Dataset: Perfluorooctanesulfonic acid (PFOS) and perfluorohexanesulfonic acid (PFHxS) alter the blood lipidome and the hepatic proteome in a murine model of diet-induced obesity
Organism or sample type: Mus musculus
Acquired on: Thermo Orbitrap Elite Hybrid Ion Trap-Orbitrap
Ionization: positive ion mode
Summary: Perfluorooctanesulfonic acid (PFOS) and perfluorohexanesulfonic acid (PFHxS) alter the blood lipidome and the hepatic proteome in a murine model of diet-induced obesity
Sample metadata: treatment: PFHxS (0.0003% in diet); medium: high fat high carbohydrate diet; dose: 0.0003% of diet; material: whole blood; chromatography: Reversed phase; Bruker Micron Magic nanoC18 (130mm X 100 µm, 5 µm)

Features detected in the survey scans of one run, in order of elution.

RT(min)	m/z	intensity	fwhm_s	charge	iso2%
25.45	678.821	2.0e3	38	2	-
25.45	670.308	1.7e3	43	-	-
25.45	687.200	1.3e3	234	-	-
25.45	664.282	1.1e3	20	-	-
25.52	655.352	1.9e4	30	2	-
25.52	668.361	8.9e3	51	2	-
25.52	422.582	5.2e3	30	3	-
25.52	676.874	2.5e3	55	-	-
25.52	429.910	2.3e3	47	3	-
25.52	653.292	1.6e3	44	-	-
25.52	660.330	1.5e3	20	-	-
25.52	644.778	1.5e3	39	-	-
25.60	522.812	5.3e3	18	2	-
25.60	514.299	5.0e3	18	2	-
25.60	525.289	3.5e3	37	-	-
25.60	428.257	2.5e3	26	3	-
25.60	435.585	1.8e3	47	3	-
25.60	536.280	1.6e3	26	-	-
25.60	444.898	1.4e3	24	-	-
25.60	620.321	1.2e3	24	-	-
25.64	703.843	2.9e3	47	2	-
25.64	692.321	1.7e3	38	2	-
25.64	531.324	1.4e3	39	-	-
25.69	673.348	1.9e4	30	2	-
25.69	692.852	8.5e3	38	2	-
25.69	684.338	6.4e3	41	2	-
25.69	494.301	2.6e3	12	-	-
25.69	706.321	2.1e3	26	2	-
25.69	455.936	1.8e3	42	3	-
25.69	703.312	1.6e3	30	-	-
25.69	640.359	1.2e3	30	-	-
25.75	681.861	1.6e4	35	2	-
25.75	677.365	1.5e4	21	2	-
25.75	690.374	1.0e4	34	2	-
25.75	701.365	4.3e3	45	2	-
25.75	664.314	3.1e3	23	2	-
25.75	502.814	2.5e3	12	-	-
25.75	698.887	2.4e3	32	-	-
25.75	695.330	2.1e3	51	2	-
25.75	700.834	1.9e3	49	2	-
25.75	457.588	1.7e3	39	3	-
25.75	672.827	1.7e3	17	-	-
25.75	686.295	1.6e3	14	-	-
25.75	457.234	1.6e3	36	-	-
25.81	674.887	3.4e4	21	2	-
25.81	437.257	1.4e4	25	3	-
25.81	442.933	6.8e3	23	3	-
25.81	444.585	5.4e3	25	3	-
25.81	450.260	4.1e3	30	3	-
25.81	459.239	3.4e3	27	3	-
25.81	451.912	2.5e3	27	3	-
25.81	448.608	2.3e3	30	3	-
25.81	658.278	1.5e3	17	-	-
25.81	640.282	1.4e3	11	-	-
25.86	536.311	4.3e3	16	2	-
25.86	544.825	4.1e3	16	-	-
25.86	675.304	2.2e3	30	2	-
25.86	647.287	2.1e3	34	2	-
25.86	655.800	2.0e3	30	2	-
25.86	666.791	2.0e3	30	2	-
25.86	683.818	1.4e3	35	-	-
25.86	555.816	1.3e3	17	-	-
25.88	712.387	7.1e3	36	2	-
25.88	720.900	2.0e3	49	-	-
25.88	478.585	1.3e3	39	-	-
25.96	695.361	1.5e4	36	2	-
25.96	703.874	1.1e4	43	2	-
25.96	714.865	6.2e3	43	2	-
25.96	391.209	3.2e3	78	-	-
25.96	725.856	1.9e3	33	2	-
25.96	717.342	1.6e3	45	-	-
25.96	493.219	1.1e3	17	-	-
26.02	688.386	2.7e4	17	2	-
26.02	459.260	8.9e3	23	3	-
26.02	447.123	4.6e3	51	-	-
26.02	706.352	4.4e3	43	2	-
26.02	728.333	1.4e3	25	-	-
26.02	722.847	1.2e3	51	-	-
26.06	451.933	2.0e4	20	3	-
26.06	696.899	1.8e4	23	2	-
26.06	694.422	1.7e4	26	2	-
26.06	457.608	1.0e4	26	3	-
26.06	699.378	7.4e3	26	2	-
26.06	473.915	4.2e3	34	3	-
26.06	466.588	3.4e3	20	3	-
26.06	723.378	3.1e3	30	2	-
26.06	669.300	2.8e3	29	2	-
26.06	697.317	2.1e3	43	2	-
26.06	464.582	1.4e3	14	-	-
26.06	708.308	1.4e3	25	-	-
26.06	574.330	1.3e3	22	-	-
26.06	662.294	1.3e3	17	-	-
26.06	468.959	1.3e3	29	-	-
26.06	680.290	1.1e3	33	-	-
26.06	714.334	1.0e3	30	-	-
26.10	464.936	6.2e3	33	3	-
26.10	463.284	3.5e3	44	3	-
26.10	472.263	3.4e3	36	3	-
26.10	688.804	2.6e3	34	2	-
26.10	677.813	2.5e3	25	2	-
